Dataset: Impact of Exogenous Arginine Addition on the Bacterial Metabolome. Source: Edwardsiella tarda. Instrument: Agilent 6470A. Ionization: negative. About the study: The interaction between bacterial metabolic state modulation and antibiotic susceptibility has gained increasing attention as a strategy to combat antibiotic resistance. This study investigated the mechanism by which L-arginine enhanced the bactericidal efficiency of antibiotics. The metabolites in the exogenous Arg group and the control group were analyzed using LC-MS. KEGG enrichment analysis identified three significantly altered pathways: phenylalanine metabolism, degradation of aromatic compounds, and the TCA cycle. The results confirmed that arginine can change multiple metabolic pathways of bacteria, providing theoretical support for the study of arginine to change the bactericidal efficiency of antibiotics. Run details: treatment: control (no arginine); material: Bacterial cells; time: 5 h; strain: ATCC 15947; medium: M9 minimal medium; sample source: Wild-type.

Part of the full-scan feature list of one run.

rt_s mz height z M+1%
68 437.8131 2.5e6 1 13
68 275.9056 2.2e6 1 12
68 204.9659 1.9e6 - -
68 324.8813 1.8e6 - -
68 159.9779 1.5e6 - -
68 388.8732 1.3e6 - -
68 369.8603 1.0e6 - -
68 466.8160 9.6e5 - -
68 148.9485 8.6e5 - -
68 390.8735 7.5e5 - -
68 323.8838 7.4e5 - -
68 281.8543 7.0e5 - -
68 468.8157 6.9e5 - -
68 164.9263 6.3e6 - -
68 146.9600 5.4e6 - -
68 291.8833 4.7e6 1 5
68 246.8859 4.5e6 - -
68 170.8322 3.0e6 - -
68 421.8410 2.7e6 1 9
68 434.8708 2.6e6 - -
68 450.8436 2.3e6 - -
68 160.9751 2.1e6 - -
68 166.9232 2.1e6 - -
68 178.9479 2.1e6 - -
68 372.9009 1.8e6 - -
68 310.8562 1.7e6 - -
68 172.8292 1.6e6 - -
68 482.8107 1.5e6 - -
68 294.8854 1.4e6 - -
68 418.8938 1.2e6 - -
68 130.9823 1.2e6 - -
68 359.8704 1.2e6 - -
68 234.9766 1.1e6 - -
68 178.8639 1.1e6 - -
68 308.9058 1.1e6 - -
68 136.8708 1.1e6 - -
68 452.8439 1.1e6 - -
68 333.8941 1.0e6 - -
68 193.9258 1.0e6 - -
68 118.9649 1.0e6 - -
68 319.8886 1.0e6 - -
68 337.8883 1.0e6 - -
68 198.9217 9.8e5 - -
68 134.8738 9.5e5 - -
68 405.8630 9.2e5 - -
68 226.9652 9.0e5 - -
68 312.8563 8.2e5 - -
68 330.8386 7.7e5 - -
68 318.8904 7.6e5 - -
68 551.7975 7.0e5 - -
69 168.8352 1.8e6 - -
69 180.8610 1.4e6 - -
71 116.9306 2.4e6 - -
73 233.9301 3.1e6 - -
73 205.9351 2.4e6 - -
73 150.9816 7.7e5 - -
73 375.8427 2.5e6 - -
73 310.9305 1.8e6 - -
73 377.8432 1.2e6 - -
73 160.8915 1.0e6 - -
73 329.8378 1.0e6 - -
74 128.9583 6.6e6 - -
74 258.9156 6.1e6 1 6
74 248.9600 4.7e6 - -
74 326.9028 3.7e6 - -
74 371.9003 3.1e6 - -
74 303.9130 2.8e6 - -
74 394.8897 2.7e6 - -
74 420.8405 2.4e6 - -
74 316.9472 2.2e6 - -
74 275.9181 2.1e6 - -
74 328.9031 1.9e6 - -
74 184.9150 1.9e6 - -
74 443.8301 1.6e6 - -
74 162.8923 1.5e6 - -
74 264.9340 1.5e6 - -
74 299.9184 1.3e6 - -
74 387.8744 1.1e6 - -
74 138.8588 1.1e6 - -
74 396.8902 1.0e6 - -
74 332.9213 9.9e5 - -
74 262.9113 9.7e5 - -
74 224.9127 9.7e5 - -
74 488.8275 9.4e5 - -
74 439.8876 9.3e5 - -
74 154.0610 9.1e5 - -
74 378.9177 9.0e5 - -
74 342.8767 8.7e5 - -
74 410.8640 8.4e5 - -
74 445.8307 8.1e5 - -
74 196.9462 7.8e5 - -
74 209.9260 2.2e6 - -
74 179.9352 2.0e6 - -
74 142.9949 1.3e6 - -
74 152.9773 1.3e6 - -
74 159.8927 9.5e5 - -
74 416.8460 9.2e5 1 17
74 190.8874 9.2e5 - -
74 173.0056 9.1e5 - -
74 156.8937 8.6e5 - -
75 178.9769 6.4e6 - -
75 206.9720 4.3e6 - -
75 154.9730 9.8e5 - -
76 199.8983 3.3e6 - -
76 223.9012 1.1e6 - -
76 207.9984 1.5e6 - -
76 211.9173 7.3e5 - -
77 282.0356 4.0e6 1 7
77 187.8727 3.9e6 - -
77 189.8695 2.9e6 - -
77 219.8617 2.3e6 - -
77 104.0340 1.5e6 - -
77 239.9362 1.0e6 - -
77 191.8659 8.8e5 - -
77 238.9286 8.7e5 - -
77 164.9559 7.0e5 - -
77 380.9523 7.0e5 - -
77 312.9652 4.3e6 - -
77 125.8718 2.2e6 - -
77 102.9555 1.8e6 - -
77 172.9569 1.8e6 - -
77 218.9625 8.6e5 - -
77 104.9525 7.6e5 - -
77 196.8937 7.4e5 - -
78 257.8187 5.1e6 - -
78 255.8217 4.9e6 - -
78 313.9734 4.4e6 1 11
78 159.8590 4.1e6 - -
78 170.8697 3.5e6 - -
78 122.8928 3.0e6 - -
78 272.0069 2.6e6 - -
78 265.8505 2.6e6 - -
78 179.8404 2.5e6 - -
78 203.8436 2.3e6 - -
78 172.8667 2.1e6 - -
78 219.8446 2.0e6 - -
78 275.8792 2.0e6 - -
78 302.9362 2.0e6 - -
78 177.8437 2.0e6 - -
78 126.8796 1.8e6 - -
78 267.8475 1.7e6 - -
78 297.8267 1.6e6 - -
78 259.8156 1.6e6 - -
78 127.8689 1.5e6 - -
78 303.9442 1.4e6 - -
78 221.8416 1.4e6 - -
78 128.8767 1.3e6 - -
78 132.0289 1.1e6 - -
78 208.9339 1.0e6 - -
78 174.8861 9.8e5 - -
78 274.0039 9.2e5 - -
78 277.8763 7.3e5 - -
78 161.8559 7.1e5 - -
79 198.8075 1.6e6 - -
79 229.8736 1.5e6 - -
79 181.8368 1.4e6 - -
79 124.8933 1.4e6 - -
79 171.0053 1.2e6 - -
79 221.9020 1.0e6 - -
79 299.8261 7.7e5 - -
79 158.8455 7.4e5 - -
79 193.8148 3.6e6 - -
79 342.8243 1.5e6 - -
79 211.8300 1.4e6 - -
79 118.9255 1.3e6 - -
79 196.8105 1.2e6 - -
79 161.8487 1.1e6 - -
79 241.8914 1.0e6 - -
79 251.8216 9.9e5 - -
79 200.8044 9.0e5 - -
79 136.8933 8.4e5 - -
80 225.0608 1.2e6 - -
80 245.0424 1.2e6 - -
80 163.8457 1.1e6 - -
80 141.9113 1.0e6 - -
80 215.0319 8.6e5 - -
80 208.8364 7.4e5 - -
80 110.9840 2.7e6 - -
80 196.0218 9.0e5 - -
81 187.8601 3.1e6 - -
81 222.8291 2.5e6 - -
81 124.8900 9.4e5 - -
81 159.8775 8.5e5 - -
81 119.9456 8.4e5 - -
81 273.9654 6.9e5 - -
82 224.8262 2.4e6 - -
82 207.9185 2.2e6 - -
82 189.8571 2.0e6 - -
82 129.9745 1.4e6 - -
82 191.9454 1.0e6 - -
82 226.8232 8.8e5 - -
82 245.8942 8.2e5 - -
82 209.9182 6.9e5 - -
82 168.0057 3.3e6 - -
82 252.9158 2.9e6 - -
82 243.8987 2.1e6 - -
82 232.8581 1.7e6 - -
82 224.9206 1.6e6 - -
82 214.8792 1.5e6 - -
82 242.8868 1.3e6 - -
